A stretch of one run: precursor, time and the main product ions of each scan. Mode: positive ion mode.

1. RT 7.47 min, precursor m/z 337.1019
111.0446	0.03
201.1331	0.20
294.8679	0.10
300.8309	0.15
313.8737	0.12
333.0914	0.09
337.1032	1.00

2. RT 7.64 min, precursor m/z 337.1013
94.0701	0.14
199.1582	0.18
219.0692	0.17
295.2066	0.11
311.8519	0.17
312.2389	0.17
335.1919	0.15
335.2518	0.19
337.1013	1.00

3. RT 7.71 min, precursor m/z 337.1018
142.9363	0.14
190.9043	0.18
221.1138	0.16
234.8295	0.15
317.1496	0.12
335.1885	0.11
337.1067	1.00

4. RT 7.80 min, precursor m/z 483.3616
109.1037	0.27
123.1164	0.18
189.0980	0.18
239.2384	0.21
328.8022	0.20
406.9681	0.18
435.3351	0.25
440.8539	0.28
481.3533	0.23
483.3649	1.00

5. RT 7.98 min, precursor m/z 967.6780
244.8584	0.17
365.1923	0.17
435.3141	0.26
500.6986	0.20
501.1310	0.17
720.5698	0.17
753.5314	0.17
962.7384	0.17
964.4538	0.21
967.6902	1.00

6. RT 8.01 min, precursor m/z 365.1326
181.0548	0.85
243.1012	0.36
244.8493	0.54
305.1399	1.00
362.0294	0.38
363.1746	0.44

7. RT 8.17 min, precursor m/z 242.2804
85.1117	0.87
156.9964	0.65
171.9774	0.58
181.1617	0.65
184.8905	0.84
223.2002	0.68
226.2182	1.00

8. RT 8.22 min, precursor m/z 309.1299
165.1649	0.22
171.0179	0.16
211.1629	0.16
251.1212	0.20
277.9013	0.13
307.1538	0.09
307.2585	0.15
309.1293	1.00

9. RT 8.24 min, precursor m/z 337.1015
93.0742	0.19
123.1164	0.32
190.9043	0.19
202.8967	0.21
267.1581	0.11
300.8070	0.15
304.2326	0.14
319.1779	0.17
335.1884	0.12
337.1036	1.00

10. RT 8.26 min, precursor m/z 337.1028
132.8450	0.02
242.8839	0.08
255.2056	0.06
257.2777	0.09
319.1957	0.07
321.2948	0.07
335.1731	0.09
337.1054	1.00

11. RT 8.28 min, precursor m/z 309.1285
151.1557	0.08
174.0286	0.11
180.9155	0.13
184.8907	0.09
240.8675	0.08
275.8667	0.10
290.8365	0.12
291.1728	0.05
307.1399	0.12
309.1317	1.00

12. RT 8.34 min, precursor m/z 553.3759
115.1052	0.58
173.1530	0.51
174.1536	0.56
183.1913	0.46
273.1709	0.49
298.3423	0.46
299.2511	0.49
445.7385	0.51
527.9802	0.49
550.6254	1.00

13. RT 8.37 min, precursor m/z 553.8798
81.0319	0.10
108.0414	0.14
115.1121	0.24
337.1018	0.11
341.1946	0.10
537.2414	0.11
550.6248	0.15
551.3981	0.11
551.6283	0.17
553.8831	1.00

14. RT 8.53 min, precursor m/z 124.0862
105.9568	0.21
124.0856	1.00

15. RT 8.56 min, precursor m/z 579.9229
115.1120	0.81
117.0912	1.00
173.1543	1.00
174.1600	0.69
209.1536	0.79
214.1615	0.60
231.1913	0.60
430.2875	0.74
447.2830	0.90
571.9321	0.67

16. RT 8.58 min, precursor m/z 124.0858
107.0593	0.14
124.0885	1.00

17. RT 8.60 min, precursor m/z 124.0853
124.0381	0.11
124.0552	0.11
124.0853	1.00
124.2349	0.11

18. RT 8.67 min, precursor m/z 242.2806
117.9610	0.10
167.1749	0.08
183.0996	0.08
184.8878	0.07
212.9143	0.10
224.9621	0.07
242.2833	1.00

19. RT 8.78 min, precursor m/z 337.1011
335.2797	0.12
337.1031	1.00

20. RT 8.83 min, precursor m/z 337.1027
151.0919	0.08
244.8490	0.09
256.0746	0.08
327.1825	0.13
337.1035	1.00

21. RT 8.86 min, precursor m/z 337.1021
192.1086	0.33
270.9767	0.58
293.1129	0.44
300.8000	0.36
308.9854	0.38
319.1813	0.56
319.2916	0.47
324.1997	0.42
335.1956	1.00

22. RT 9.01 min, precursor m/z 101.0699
101.0725	1.00

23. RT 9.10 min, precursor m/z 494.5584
160.9688	0.14
190.9013	0.15
253.8741	0.13
270.3068	0.17
309.1042	0.18
326.1782	0.21
388.9250	0.21
437.2440	0.17
477.3028	0.14
494.5636	1.00

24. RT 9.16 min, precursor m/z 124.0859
123.0576	0.11
123.0744	0.15
123.0912	0.19
123.9620	0.14
124.0373	0.09
124.0551	0.07
124.0882	1.00

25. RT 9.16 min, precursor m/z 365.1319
109.1017	0.16
186.9545	0.10
249.0334	0.10
261.9045	0.16
265.1179	0.12
267.1549	0.12
308.2893	0.10
363.2126	0.12
363.2544	0.12
365.1365	1.00

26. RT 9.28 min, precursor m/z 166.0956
124.0857	0.21
166.0950	1.00

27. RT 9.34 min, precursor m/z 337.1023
199.9964	0.08
279.0575	0.09
291.1623	0.10
333.7238	0.05
335.1843	0.07
337.1039	1.00

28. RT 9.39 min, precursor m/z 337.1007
213.0020	0.13
279.2979	0.08
316.9728	0.08
337.1056	1.00

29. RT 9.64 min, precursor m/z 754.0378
115.0806	0.49
115.1127	1.00
117.0928	0.64
175.1333	0.63
231.1981	0.94
331.2371	0.55
351.2288	0.49
380.2401	0.70
582.4101	0.63
750.5201	0.55

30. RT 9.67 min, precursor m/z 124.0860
123.0569	0.09
123.0910	0.19
123.9400	0.04
124.0876	1.00

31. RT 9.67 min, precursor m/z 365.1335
80.9513	0.09
87.0539	0.11
149.0212	0.07
190.0883	0.07
206.8963	0.07
248.1389	0.07
277.1421	0.10
363.2017	0.08
363.2384	0.10
365.1382	1.00

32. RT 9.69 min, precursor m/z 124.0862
123.0922	0.23
124.0286	0.06
124.0871	1.00

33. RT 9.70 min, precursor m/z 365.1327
182.8952	0.08
221.0785	0.06
258.1220	0.02
301.0940	0.05
305.1680	0.06
309.1223	0.04
345.1534	0.05
363.1522	0.06
363.2064	0.08
365.1377	1.00

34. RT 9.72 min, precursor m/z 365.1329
80.9494	0.12
158.9691	0.11
225.2522	0.10
227.0070	0.09
265.0497	0.09
284.8059	0.11
307.1574	0.08
363.1810	0.08
363.2505	0.09
365.1368	1.00

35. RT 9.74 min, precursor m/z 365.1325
80.9502	0.10
82.9450	0.09
90.9785	0.08
179.0560	0.10
222.9506	0.15
224.1267	0.11
309.1255	0.10
327.1107	0.09
363.1707	0.08
365.1371	1.00

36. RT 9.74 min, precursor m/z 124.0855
123.1473	0.23
123.9553	0.20
124.0196	0.28
124.0884	1.00
124.1238	0.27

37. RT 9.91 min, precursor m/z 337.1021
82.9412	0.11
137.0922	0.10
267.1574	0.10
300.8131	0.10
337.1027	1.00

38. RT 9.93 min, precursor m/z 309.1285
82.9339	0.06
90.9840	0.11
140.9737	0.07
221.1104	0.05
221.1548	0.10
242.8460	0.06
262.0167	0.06
305.7309	0.05
307.2126	0.06
309.1308	1.00

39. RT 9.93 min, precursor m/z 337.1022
101.0577	0.15
184.8957	0.25
260.1696	0.22
321.0406	0.17
335.1476	0.23
337.1034	1.00

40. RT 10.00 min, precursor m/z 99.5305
76.9297	0.18
77.9408	0.21
79.0189	0.30
84.9610	0.46
88.0049	0.24
88.0221	1.00
89.0268	0.25
97.0100	0.53
97.0276	0.94
98.0083	0.21

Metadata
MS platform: maXis
Study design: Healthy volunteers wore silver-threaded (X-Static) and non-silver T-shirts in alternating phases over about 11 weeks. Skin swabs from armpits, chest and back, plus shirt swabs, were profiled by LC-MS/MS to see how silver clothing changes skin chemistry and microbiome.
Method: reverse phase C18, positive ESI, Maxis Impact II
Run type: blank
Project: Lululemon clothes study
